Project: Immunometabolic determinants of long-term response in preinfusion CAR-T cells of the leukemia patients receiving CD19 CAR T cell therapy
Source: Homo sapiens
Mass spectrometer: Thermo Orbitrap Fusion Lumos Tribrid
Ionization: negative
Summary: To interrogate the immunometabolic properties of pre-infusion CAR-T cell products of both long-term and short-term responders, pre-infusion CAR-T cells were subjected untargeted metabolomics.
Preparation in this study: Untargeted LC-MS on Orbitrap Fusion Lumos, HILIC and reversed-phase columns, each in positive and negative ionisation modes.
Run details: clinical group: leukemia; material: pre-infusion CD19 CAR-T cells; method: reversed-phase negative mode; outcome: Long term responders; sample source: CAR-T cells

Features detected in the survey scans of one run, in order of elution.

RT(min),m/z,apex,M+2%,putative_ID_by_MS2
11.82,341.0053,4.6e5,-,
11.82,373.0116,4.3e5,-,
11.82,356.9998,4.2e5,-,
11.82,268.9859,4.0e5,-,
11.82,441.0001,3.6e5,-,
11.82,336.9936,3.5e5,-,
11.82,421.0129,3.5e5,-,
11.82,386.9911,3.3e5,-,
11.82,351.0093,3.3e5,-,
11.83,130.9928,1.1e6,-,
11.83,408.9941,3.6e5,-,
11.83,265.1483,2.3e6,-,
11.83,202.0613,2.1e6,-,
11.83,202.0994,1.5e6,-,
11.83,144.9921,1.1e6,-,
11.83,194.9894,9.1e5,-,
11.83,226.9952,7.4e5,-,C5H2F7O2-
11.83,180.0342,5.7e5,-,C5H10NO4S-
11.83,259.0016,4.6e5,-,
11.83,300.9925,4.4e5,-,
11.83,391.0028,3.8e5,-,
11.83,319.0026,3.4e5,-,
11.83,418.9975,3.4e5,-,
11.83,423.0091,3.3e5,-,
11.84,146.9663,4.3e6,-,
11.84,202.0644,3.6e6,-,
11.84,201.6842,1.3e6,-,
11.84,202.1120,5.6e5,-,
11.84,276.9928,5.1e5,-,
11.84,176.9983,5.0e5,-,C4H2F5O2-
11.84,244.9860,4.5e5,-,
11.84,358.9964,4.3e5,-,
11.84,368.9999,4.1e5,-,
11.84,291.0080,4.1e5,-,
11.84,326.9904,3.6e5,-,
11.85,180.9900,5.3e5,-,
11.85,162.9829,5.3e5,-,
11.85,201.3522,4.9e5,-,
11.85,192.9901,3.9e5,-,
11.86,112.9858,7.6e6,-,C2F3O2-
11.87,202.4727,8.3e5,-,
11.87,202.1056,5.1e5,-,
11.88,339.2006,1.3e6,-,
11.88,311.1692,9.0e5,-,C17H27O3S-
11.88,202.1087,4.1e5,-,
11.90,248.0802,4.3e5,-,
11.90,197.9642,4.1e5,-,
11.91,297.1533,1.9e6,-,C16H25O3S-
11.92,129.9760,8.4e5,-,
11.92,333.9385,4.3e5,-,
11.95,248.9607,1.3e6,-,
11.95,316.9482,1.1e6,-,
11.95,384.9359,7.7e5,-,
11.95,452.9234,6.4e5,-,
11.95,180.9734,4.6e5,-,
11.95,520.9106,4.6e5,-,
11.95,588.8981,3.5e5,-,
11.96,115.9208,1.5e6,-,
11.96,144.9237,1.3e6,-,
11.96,100.9337,9.2e5,-,
11.96,116.9286,2.8e6,-,
11.96,134.0475,4.4e5,-,Adenine; C5H5N5 [M-H]-
12.04,158.9788,1.6e6,13,
12.04,173.9264,7.6e5,-,
12.04,129.9365,6.2e5,-,
12.05,192.9292,9.3e5,35,
12.05,146.9236,7.5e5,39,
12.05,288.9367,7.4e5,11,
12.05,340.8598,3.8e5,-,
12.06,174.9563,8.4e6,1,
12.06,304.9143,1.5e6,20,
12.06,146.9614,9.9e5,-,
12.06,322.8871,8.7e5,-,
12.06,242.9436,4.7e5,-,
12.06,324.8825,3.3e5,-,
12.07,802.5613,6.1e5,-,
12.07,804.5756,3.9e5,14,
12.08,180.9737,3.4e5,-,
12.10,231.9318,4.7e5,-,
12.38,160.8425,5.4e5,98,
12.39,197.8091,4.6e6,47,
12.39,195.8119,3.7e6,1,
12.39,205.8392,1.0e6,97,
12.43,146.9662,6.2e5,-,
12.44,243.8995,6.5e5,-,
12.44,214.8801,3.5e5,-,
12.50,112.9857,1.2e6,-,C2F3O2-
12.55,207.9307,4.0e5,-,
12.56,235.9262,1.1e6,2,
12.80,126.9052,3.6e5,-,
12.84,134.0473,1.7e6,-,Adenine; C5H5N5 [M-H]-
12.96,116.9286,4.9e5,-,
13.04,207.9306,6.0e5,-,
13.04,116.9286,5.0e5,-,
13.05,174.9562,4.5e5,-,
13.14,235.9261,1.4e6,-,
13.26,205.8390,3.3e5,-,
13.27,145.9309,3.9e5,-,
14.12,146.9388,3.7e5,-,
14.71,190.9287,6.1e5,-,
14.85,146.9387,4.0e5,-,
